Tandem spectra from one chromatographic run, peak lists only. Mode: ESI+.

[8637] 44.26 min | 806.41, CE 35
mz,intensity
245.08,19
318.35,1
392.33,6
415.15,2
420.34,3
463.40,2
489.26,100
491.33,2
517.27,1
534.36,10
560.30,30
562.30,43
659.47,6
788.34,5

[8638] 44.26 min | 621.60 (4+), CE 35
mz,intensity
214.96,2
568.48,91
593.36,3
725.06,1
757.64,100
762.50,2
763.28,2
1888.28,2
1936.80,1
1938.35,2
1938.97,1
1953.17,2
1955.89,1
1961.47,1
1963.97,1
1975.53,1
1986.47,1
1991.81,2
1992.85,4
1994.32,3

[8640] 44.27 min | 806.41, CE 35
mz,intensity
245.10,21
316.13,1
392.23,3
415.33,1
420.26,3
463.25,2
489.31,100
491.16,1
517.32,1
534.42,9
560.30,26
562.36,45
659.43,4
727.97,1
788.33,5

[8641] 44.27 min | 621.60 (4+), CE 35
mz,intensity
214.99,1
568.46,100
593.28,2
725.09,3
756.96,1
757.59,96
762.67,3
1926.57,3
1938.30,1
1947.67,2
1952.00,1
1956.29,2
1965.33,1
1966.02,3
1967.13,7
1969.98,7
1971.68,1
1973.12,1
1975.59,1
1976.75,1
1981.36,5
1990.38,18
1993.17,3
1997.90,1

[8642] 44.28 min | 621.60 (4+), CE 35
mz,intensity
215.07,1
523.43,1
568.47,92
569.61,2
593.20,4
725.14,2
757.63,100
759.15,1
762.48,2
763.32,2
1909.08,2
1924.92,1
1945.67,2
1950.87,4
1955.10,4
1959.34,4
1975.02,1
1977.51,1
1982.62,1
1983.97,2
1984.83,4
1988.20,2
1996.47,4
1998.06,2

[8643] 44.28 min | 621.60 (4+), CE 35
mz,intensity
523.22,1
568.41,100
569.26,2
593.14,3
725.22,3
757.46,90
758.52,1
762.65,4
1868.61,1
1922.71,1
1936.67,1
1942.94,3
1949.25,2
1951.59,3
1954.51,1
1968.54,1
1974.61,1
1975.31,2
1994.19,2
1997.13,1

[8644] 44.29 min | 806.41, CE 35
mz,intensity
245.13,18
246.19,2
349.17,1
392.28,4
415.22,1
420.21,4
463.25,1
489.26,100
490.27,18
491.31,2
534.31,7
535.22,3
560.32,25
561.58,10
562.35,35
563.29,12
659.38,3
660.50,1
788.40,5
789.39,2

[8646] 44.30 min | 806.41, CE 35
mz,intensity
245.08,21
349.26,1
392.26,4
420.22,4
463.32,2
489.33,100
491.25,2
517.31,1
534.36,7
560.30,26
562.30,40
659.46,3
735.80,1
759.56,1
788.43,5

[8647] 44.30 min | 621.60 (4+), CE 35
mz,intensity
563.95,2
568.43,80
569.09,2
593.28,4
697.02,1
725.10,2
757.55,100
759.02,1
762.72,3
1892.27,1
1933.86,1
1949.13,1
1952.27,1
1977.29,2
1987.75,1
1991.22,1
1994.39,2
1995.74,2
1997.12,2
1998.63,4

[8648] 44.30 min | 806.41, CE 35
mz,intensity
245.07,24
246.24,2
392.25,3
420.23,2
463.23,1
489.26,100
490.30,20
491.37,1
534.31,7
535.45,2
560.37,26
561.49,8
562.33,36
563.37,13
659.38,4
660.46,1
788.39,5
789.36,2

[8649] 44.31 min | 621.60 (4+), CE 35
mz,intensity
187.13,1
215.06,2
568.38,94
569.25,2
593.25,3
652.75,1
725.14,2
757.49,100
758.59,1
762.78,2
1855.60,2
1895.27,1
1947.44,3
1957.72,1
1958.82,2
1960.29,6
1974.01,1
1980.23,1
1981.66,1
1983.16,2
1988.53,2
1990.79,6
1991.66,1
1994.82,1
1997.78,2

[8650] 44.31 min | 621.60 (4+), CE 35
mz,intensity
568.49,100
569.64,1
593.26,4
725.22,2
757.60,92
758.78,1
762.70,2
1894.15,1
1914.91,6
1925.41,3
1926.11,2
1929.15,3
1934.50,3
1966.49,3
1983.85,5
1993.43,1
1997.06,1

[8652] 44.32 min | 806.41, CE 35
mz,intensity
245.10,21
246.21,2
349.15,1
392.31,3
393.35,1
420.25,2
463.15,1
489.27,100
490.29,20
491.19,1
534.35,7
535.35,3
560.29,27
561.53,11
562.34,33
563.40,10
659.38,4
660.41,1
788.42,6
789.44,2

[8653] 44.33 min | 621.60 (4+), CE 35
mz,intensity
568.53,100
593.21,3
697.19,1
725.43,1
757.05,4
757.71,95
762.81,4
1926.66,1
1942.67,3
1961.55,1
1974.99,1
1989.86,2
1991.34,6
1994.47,1

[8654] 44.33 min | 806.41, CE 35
mz,intensity
245.10,26
246.16,10
316.26,2
317.24,1
392.33,2
393.32,3
416.42,1
420.28,2
421.21,2
464.14,2
472.42,1
489.25,66
490.29,100
491.34,17
493.36,1
534.29,4
535.42,10
536.33,3
545.44,1
560.30,12
561.34,31
562.33,22
563.28,51
564.39,11
659.59,2
660.41,6
789.43,7
790.36,3

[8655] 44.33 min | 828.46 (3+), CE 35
mz,intensity
511.43,12
699.47,37
700.53,13
729.84,8
730.47,9
757.53,28
762.56,15
768.53,61
774.50,9
784.46,14
790.37,100
790.99,32
810.46,8
967.39,11
981.05,7
1023.98,14
1030.37,24
1031.21,7
1087.99,82
1088.75,25
1135.36,9
1935.20,14
1950.34,11
1958.73,13
1974.47,12
1994.88,30
1998.11,7
1999.77,8

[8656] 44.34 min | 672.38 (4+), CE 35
mz,intensity
1893.29,22
1909.37,33
1910.55,18
1921.46,17
1925.32,15
1935.14,32
1943.69,58
1946.18,35
1951.79,39
1957.44,27
1958.90,17
1963.74,23
1969.66,19
1970.59,16
1972.93,18
1974.64,37
1976.22,34
1978.55,24
1979.57,15
1980.34,15
1981.90,28
1985.85,26
1987.65,17
1990.03,96
1991.90,18
1996.66,73
1997.83,100
1998.75,35

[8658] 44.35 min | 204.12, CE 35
mz,intensity
157.97,49
185.91,100

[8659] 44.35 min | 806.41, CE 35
mz,intensity
245.09,21
246.17,10
350.37,1
392.30,2
393.27,4
420.50,3
421.36,2
489.27,63
490.26,100
491.26,19
492.20,2
517.38,1
534.40,2
535.32,11
536.45,3
560.32,12
561.35,24
562.32,21
563.31,50
564.38,14
659.61,1
660.44,5
661.31,1
789.36,8
790.38,5

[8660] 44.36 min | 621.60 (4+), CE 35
mz,intensity
523.10,1
567.89,1
568.54,96
569.94,1
592.95,1
593.57,2
725.22,3
756.97,2
757.79,100
762.76,2
1861.32,1
1919.43,1
1922.11,2
1935.35,2
1948.66,2
1973.14,1
1982.31,3
1993.50,1
1995.12,1

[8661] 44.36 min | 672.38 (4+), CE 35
mz,intensity
1872.05,16
1889.26,33
1890.07,27
1892.99,23
1897.32,15
1910.20,19
1914.69,64
1920.14,39
1924.63,47
1928.42,27
1933.93,61
1936.62,31
1937.60,71
1941.35,78
1942.25,19
1946.94,16
1950.60,25
1953.58,35
1963.19,14
1968.87,60
1970.46,37
1978.65,42
1979.71,14
1981.91,29
1983.35,15
1993.02,36
1994.22,100
1997.82,41

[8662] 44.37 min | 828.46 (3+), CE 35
mz,intensity
511.35,12
556.48,6
699.48,31
700.48,14
730.19,12
757.53,21
762.41,8
768.49,41
790.60,100
810.47,8
967.19,8
967.91,6
981.25,8
1023.75,5
1030.46,18
1087.98,70
1088.87,17
1135.20,5
1136.03,13
1878.04,5
1958.25,6
1977.35,6
1983.81,7
1987.20,6
1989.97,7
1991.62,20
1992.65,6
1999.89,8

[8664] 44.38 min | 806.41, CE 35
mz,intensity
245.10,26
246.12,12
247.17,2
316.06,1
350.21,1
392.32,2
393.23,4
416.29,1
421.26,2
463.55,1
489.28,62
490.28,100
491.30,27
492.32,2
493.37,1
534.38,3
535.34,8
536.25,2
560.29,13
561.39,29
562.49,28
563.36,46
564.42,16
659.33,2
660.39,5
661.42,2
789.40,6
790.44,4

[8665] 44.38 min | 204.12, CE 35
mz,intensity
158.06,49
185.94,100

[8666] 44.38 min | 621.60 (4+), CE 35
mz,intensity
187.10,1
564.10,1
568.54,95
593.22,3
725.13,2
756.99,2
757.67,100
762.79,2
1884.77,5
1948.39,1
1949.46,1
1961.22,8
1988.05,1
1990.83,5
1992.98,1
1995.26,2
1996.80,3

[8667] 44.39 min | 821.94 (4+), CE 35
mz,intensity
733.21,29
734.19,9
737.21,21
761.72,78
777.69,9
882.88,19
907.09,100
907.78,32
956.25,28
963.84,55
999.15,21
1045.41,49
1109.46,27
1840.04,9
1874.69,8
1921.31,11
1936.78,17
1944.34,37
1955.91,11
1964.13,24
1965.10,44
1966.58,13
1973.35,78
1975.18,19
1979.12,85
1983.02,26
1985.47,63
1999.68,9

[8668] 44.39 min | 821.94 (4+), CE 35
mz,intensity
599.00,9
680.45,10
733.05,20
734.01,11
737.20,27
761.73,91
762.74,12
777.52,10
882.40,10
883.15,15
907.08,82
907.72,100
910.98,10
956.27,14
963.61,21
964.25,36
998.94,40
1045.43,68
1046.31,10
1109.55,29
1110.52,12
1927.10,9
1934.84,9
1955.99,9
1969.96,15
1992.31,23
1994.24,12
1998.43,49

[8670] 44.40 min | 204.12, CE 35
mz,intensity
132.02,1
157.98,49
185.93,100

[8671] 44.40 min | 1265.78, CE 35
mz,intensity
676.47,32
818.96,16
852.96,21
897.63,14
912.18,26
912.85,23
924.99,16
983.43,28
1028.09,13
1035.21,56
1039.97,14
1045.97,47
1075.01,34
1083.76,21
1121.77,17
1135.60,22
1158.02,24
1194.23,37
1195.41,21
1224.01,18
1226.78,22
1231.23,61
1231.98,58
1232.92,100
1233.74,21
1243.62,28
1247.94,20
1249.39,50

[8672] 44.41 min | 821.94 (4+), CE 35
mz,intensity
680.64,7
733.19,17
737.14,14
761.72,61
882.72,10
907.28,100
911.16,7
956.13,13
963.76,36
998.85,13
1045.27,37
1109.44,17
1896.79,11
1932.21,24
1955.23,26
1961.87,12
1970.85,8
1974.03,9
1976.21,17
1977.18,7
1979.03,15
1981.39,29
1984.10,7
1986.44,7
1987.42,7
1992.99,7
1995.37,12
1997.89,12

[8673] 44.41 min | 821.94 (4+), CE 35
mz,intensity
599.05,13
680.55,14
696.96,11
723.23,12
732.90,15
733.64,30
737.02,25
761.81,92
762.63,11
882.45,16
907.03,100
907.74,83
911.13,12
956.20,21
963.52,25
964.27,32
998.96,39
1045.43,64
1046.27,15
1109.61,22
1922.37,10
1943.69,33
1974.11,10
1975.14,12
1982.03,25
1986.04,15
1988.51,33
1990.43,18

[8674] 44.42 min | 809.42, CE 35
mz,intensity
245.18,18
246.26,19
247.17,9
318.17,3
393.20,6
394.28,5
416.17,2
421.40,4
422.25,4
465.30,3
489.23,39
490.27,90
491.30,100
492.34,42
535.38,7
536.34,12
537.25,5
560.19,6
561.35,26
562.30,37
563.33,43
564.31,45
565.29,14
660.40,5
661.60,8
662.49,7
790.41,9
791.50,8

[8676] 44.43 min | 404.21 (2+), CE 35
mz,intensity
148.05,3
219.10,6
220.21,1
227.18,2
245.08,62
246.23,9
247.06,15
248.02,2
316.23,2
318.20,7
319.27,1
330.30,5
380.74,2
392.20,2
394.80,12
415.29,4
420.33,1
489.30,6
490.18,2
491.40,2
534.30,12
535.28,3
560.32,37
561.52,17
562.34,100
563.33,33
659.40,16
660.42,5

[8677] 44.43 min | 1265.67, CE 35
mz,intensity
576.53,37
795.35,14
852.50,16
866.28,16
895.64,63
897.67,17
925.03,71
947.63,43
985.14,42
989.46,84
1031.48,100
1046.69,81
1073.80,22
1099.75,38
1106.05,16
1139.13,47
1139.80,20
1149.21,50
1157.82,23
1165.27,38
1177.95,34
1184.65,61
1201.28,16
1223.19,36
1232.35,80
1237.04,73
1246.85,15
1249.47,62

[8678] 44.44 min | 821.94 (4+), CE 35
mz,intensity
733.05,17
737.23,11
761.72,56
882.54,11
907.31,100
963.64,22
998.82,26
1045.20,30
1109.25,18
1895.97,10
1914.12,79
1943.44,10
1954.44,81
1956.48,70
1959.02,22
1959.98,48
1965.73,25
1966.59,23
1968.12,12
1969.29,48
1972.68,14
1981.98,16
1982.90,13
1984.19,60
1985.27,14
1986.04,21
1991.31,61
1999.68,78

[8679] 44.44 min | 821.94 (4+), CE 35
mz,intensity
599.14,16
680.39,11
723.20,9
733.19,21
736.93,21
761.76,72
882.59,23
883.24,10
906.69,14
907.35,100
908.12,23
963.83,44
998.72,17
999.36,29
1045.29,21
1046.09,14
1100.89,15
1109.53,29
1919.53,10
1943.71,24
1947.25,14
1974.88,13
1979.12,10
1981.86,12
1984.56,17
1985.66,12
1997.93,19
1999.37,15

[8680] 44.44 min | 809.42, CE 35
mz,intensity
245.15,17
246.08,12
247.10,8
248.09,2
393.03,2
394.20,4
417.07,2
420.86,3
489.25,27
490.26,82
491.30,100
492.29,22
494.36,2
534.12,2
535.33,10
536.38,7
537.44,3
560.37,4
561.37,14
562.40,32
563.35,43
564.32,42
565.35,16
661.44,4
662.32,2
693.53,2
790.45,10
791.44,5

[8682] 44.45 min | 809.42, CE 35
mz,intensity
245.14,25
246.10,23
247.17,9
317.30,3
393.28,7
394.28,4
421.34,3
466.18,3
489.25,48
490.37,100
491.27,97
492.32,34
494.19,4
535.34,9
536.36,9
537.37,3
544.44,3
560.25,6
561.36,15
562.46,47
563.40,52
564.37,40
565.44,22
661.47,9
662.43,3
785.39,5
790.50,8
791.50,4

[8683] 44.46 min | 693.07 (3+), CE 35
mz,intensity
529.58,28
605.10,15
606.93,18
642.63,17
654.48,22
660.32,71
660.94,32
770.56,23
833.32,19
899.77,23
909.94,65
910.69,21
932.48,13
941.45,49
952.52,14
966.18,33
966.91,58
975.05,14
989.99,22
1065.61,12
1941.98,100
1946.31,55
1956.94,17
1962.67,25
1969.73,15
1971.64,15
1993.16,13
1999.86,27

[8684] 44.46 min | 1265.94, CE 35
mz,intensity
612.86,35
912.61,41
954.14,47
1007.01,54
1026.60,78
1058.74,35
1068.47,55
1122.73,48
1125.41,63
1138.74,37
1143.40,35
1144.76,46
1164.93,48
1167.55,58
1177.83,50
1182.90,54
1185.07,50
1194.46,77
1200.85,37
1202.06,40
1208.04,39
1219.02,43
1219.95,55
1224.66,35
1231.93,74
1246.47,80
1247.29,92
1249.24,100

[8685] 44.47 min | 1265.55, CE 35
mz,intensity
426.34,18
514.31,13
542.59,8
609.55,19
624.38,6
785.15,17
848.36,10
862.62,13
883.66,26
923.73,11
1011.26,13
1021.26,9
1038.74,7
1039.64,19
1083.68,6
1102.82,16
1110.07,7
1134.87,20
1136.16,7
1159.12,6
1163.92,9
1200.78,12
1206.44,23
1223.33,8
1240.72,19
1246.90,100
1251.41,23
1253.26,9

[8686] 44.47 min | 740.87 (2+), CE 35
mz,intensity
261.01,6
263.07,18
392.28,6
487.29,13
588.45,9
611.06,100
647.32,10
712.51,11
714.62,18
777.82,9
796.00,19
851.51,11
875.47,22
876.27,8
879.64,6
893.53,21
976.04,15
976.70,64
977.60,18
987.55,6
1071.63,9
1089.56,17
1123.54,7
1200.49,76
1201.51,25
1218.53,98
1219.97,7
1220.67,13

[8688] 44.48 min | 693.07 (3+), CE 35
mz,intensity
529.61,19
606.97,20
642.53,18
654.73,26
660.51,100
681.53,17
753.45,13
770.63,25
833.14,14
899.67,20
909.86,66
910.68,18
941.42,35
966.40,68
967.30,20
975.39,28
989.97,25
990.99,14
1065.67,17
1957.08,67
1958.42,19
1968.18,15
1978.35,16
1985.59,14
1986.76,52
1993.01,39
1995.69,30
1999.57,12

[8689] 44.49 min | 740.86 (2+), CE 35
mz,intensity
262.82,38
392.19,32
431.70,16
459.14,25
480.61,10
579.15,18
610.88,93
611.74,15
638.40,20
676.60,8
697.20,41
714.48,25
723.64,14
732.26,31
750.84,9
829.52,10
838.91,45
850.67,29
875.34,24
893.34,19
958.44,16
976.56,74
1029.35,15
1071.56,35
1089.68,18
1123.87,9
1200.65,47
1218.61,100

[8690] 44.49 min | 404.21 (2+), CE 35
mz,intensity
148.01,3
219.10,9
227.18,1
245.10,66
246.24,8
247.03,15
248.01,2
316.23,1
318.13,8
330.11,4
330.84,1
380.69,1
382.74,1
392.29,4
394.86,10
415.37,2
489.26,7
490.42,2
534.26,12
535.29,6
542.45,1
560.34,38
561.56,16
562.32,100
563.33,33
659.34,16
660.46,5

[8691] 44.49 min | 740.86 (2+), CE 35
mz,intensity
244.97,2
263.18,21
392.30,3
459.10,4
487.24,7
489.12,4
505.26,4
588.34,13
610.97,100
612.25,4
658.31,3
712.39,5
714.58,9
751.29,4
875.49,12
876.19,2
893.60,9
958.62,10
976.51,42
977.58,13
1071.57,5
1089.64,7
1200.57,62
1201.63,17
1218.60,72
1219.72,21
1220.64,11
1221.69,2

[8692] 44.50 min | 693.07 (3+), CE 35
mz,intensity
529.48,29
540.56,21
605.08,20
606.96,17
642.58,21
654.69,39
660.44,100
770.76,25
775.22,17
833.46,16
899.61,28
909.82,62
910.74,17
941.47,37
966.07,30
966.79,54
975.40,19
990.00,36
1065.59,22
1851.53,18
1855.93,17
1944.50,20
1949.05,24
1956.68,35
1973.00,60
1974.80,24
1991.36,52
1992.45,29

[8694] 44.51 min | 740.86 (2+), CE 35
mz,intensity
245.20,7
263.23,20
340.29,8
486.92,8
583.20,5
587.92,6
610.90,100
612.76,7
648.85,5
679.78,5
714.41,8
728.74,13
782.08,7
793.50,10
797.92,14
808.11,5
827.57,12
855.59,5
875.38,10
879.45,6
893.24,9
900.36,6
958.63,6
976.62,49
1089.62,5
1200.55,42
1218.56,49
1220.62,9

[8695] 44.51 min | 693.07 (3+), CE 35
mz,intensity
529.57,33
642.57,20
654.68,25
660.44,100
770.65,26
833.33,18
899.68,20
909.64,27
910.43,33
941.37,41
966.53,77
967.47,17
976.04,16
990.16,25
1065.52,14
1848.22,14
1922.76,17
1938.07,16
1945.38,27
1949.07,17
1965.61,21
1966.39,13
1978.17,22
1982.26,24
1989.45,15
1996.17,24
1996.96,15
1998.91,29

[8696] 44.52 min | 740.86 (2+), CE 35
mz,intensity
263.19,19
264.16,3
392.28,3
459.21,3
487.10,7
505.20,3
588.36,10
611.10,100
612.13,4
658.47,4
714.47,5
715.55,3
751.42,4
875.43,11
893.51,5
958.56,8
959.70,4
976.57,35
977.57,11
1071.57,6
1072.46,3
1089.60,11
1200.55,45
1201.50,18
1218.59,48
1219.62,30
1220.83,6
1221.87,3

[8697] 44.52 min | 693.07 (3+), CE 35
mz,intensity
529.44,25
576.16,14
642.63,22
654.65,17
660.41,100
770.62,22
833.37,18
899.69,21
909.91,57
941.27,32
966.40,57
975.77,15
989.89,20
1878.07,51
1892.80,18
1926.67,40
1935.99,38
1945.21,42
1946.53,15
1968.67,17
1973.28,39
1976.88,16
1981.76,39
1991.79,17
1992.94,21
1994.32,23
1995.83,31
1998.88,54

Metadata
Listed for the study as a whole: food metagenome, blank sample
Acquired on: LTQ-FT (Thermo Fisher Scientific)
Sample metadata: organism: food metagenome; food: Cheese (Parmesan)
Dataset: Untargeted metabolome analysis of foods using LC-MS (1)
